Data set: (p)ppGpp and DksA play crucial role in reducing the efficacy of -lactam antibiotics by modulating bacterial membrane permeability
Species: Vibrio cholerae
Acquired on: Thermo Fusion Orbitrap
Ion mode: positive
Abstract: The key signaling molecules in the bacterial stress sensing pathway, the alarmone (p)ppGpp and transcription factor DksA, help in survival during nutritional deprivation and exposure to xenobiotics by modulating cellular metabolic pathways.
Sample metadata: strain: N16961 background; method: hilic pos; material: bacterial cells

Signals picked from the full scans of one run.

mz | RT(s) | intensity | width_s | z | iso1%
474.2682 | 1299 | 5.5e3 | 12 | - | -
414.4056 | 1301 | 6.1e3 | 20 | - | -
329.1726 | 1301 | 5.9e3 | 21 | - | -
663.4349 | 1302 | 7.1e3 | 83 | - | -
614.4504 | 1304 | 5.9e3 | 32 | - | -
659.4400 | 1306 | 7.1e3 | 67 | - | -
274.2458 | 1306 | 5.3e3 | 64 | - | -
964.2196 | 1306 | 5.3e3 | 18 | - | -
629.4895 | 1308 | 8.1e3 | 110 | - | -
971.1721 | 1308 | 6.8e3 | 50 | - | -
511.1942 | 1310 | 6.2e3 | 14 | - | -
382.6699 | 1311 | 7.0e3 | 67 | - | -
90.0551 | 1311 | 5.9e3 | 51 | - | -
178.1339 | 1313 | 1.6e4 | 23 | - | -
144.1213 | 1313 | 7.8e3 | 121 | - | -
221.1384 | 1313 | 6.7e3 | 92 | - | -
184.1445 | 1315 | 5.4e4 | 121 | 1 | 13
627.4927 | 1315 | 6.0e3 | 67 | - | -
674.4062 | 1317 | 6.2e3 | 83 | - | -
799.7427 | 1317 | 5.3e3 | 23 | - | -
131.1180 | 1317 | 5.3e3 | 18 | - | -
372.3191 | 1318 | 5.7e3 | 9 | - | -
891.4489 | 1318 | 5.5e3 | 12 | - | -
721.3931 | 1320 | 7.2e3 | 131 | - | -
329.1725 | 1320 | 6.4e3 | 14 | - | -
717.3984 | 1322 | 5.7e3 | 11 | - | -
101.0962 | 1324 | 5.8e3 | 28 | - | -
909.3449 | 1324 | 5.6e3 | 27 | - | -
453.1676 | 1327 | 7.6e3 | 57 | - | -
269.2111 | 1329 | 6.8e3 | 44 | - | -
128.1435 | 1331 | 2.2e4 | 30 | - | -
361.9814 | 1331 | 5.3e3 | 39 | - | -
532.5327 | 1333 | 5.9e3 | 11 | - | -
680.3976 | 1338 | 6.0e3 | 69 | - | -
438.6312 | 1340 | 5.6e3 | 14 | - | -
256.2635 | 1342 | 7.4e3 | 183 | - | -
273.1673 | 1342 | 5.6e3 | 12 | - | -
199.2057 | 1343 | 8.3e3 | 35 | - | -
458.6002 | 1343 | 5.6e3 | 12 | - | -
330.9487 | 1345 | 5.3e3 | 43 | - | -
309.2466 | 1349 | 7.3e3 | 30 | - | -
886.4936 | 1349 | 5.4e3 | 27 | - | -
526.4315 | 1350 | 6.4e3 | 12 | - | -
131.1180 | 1350 | 5.8e3 | 18 | - | -
813.7193 | 1350 | 5.6e3 | 35 | - | -
124.9227 | 1354 | 5.7e3 | 41 | - | -
973.1695 | 1356 | 6.3e3 | 53 | - | -
770.3044 | 1361 | 5.5e3 | 9 | - | -
434.3128 | 1363 | 6.2e3 | 12 | - | -
957.1957 | 1365 | 5.3e3 | 34 | - | -
273.1099 | 1366 | 5.4e3 | 11 | - | -
136.0758 | 1368 | 6.0e3 | 39 | - | -
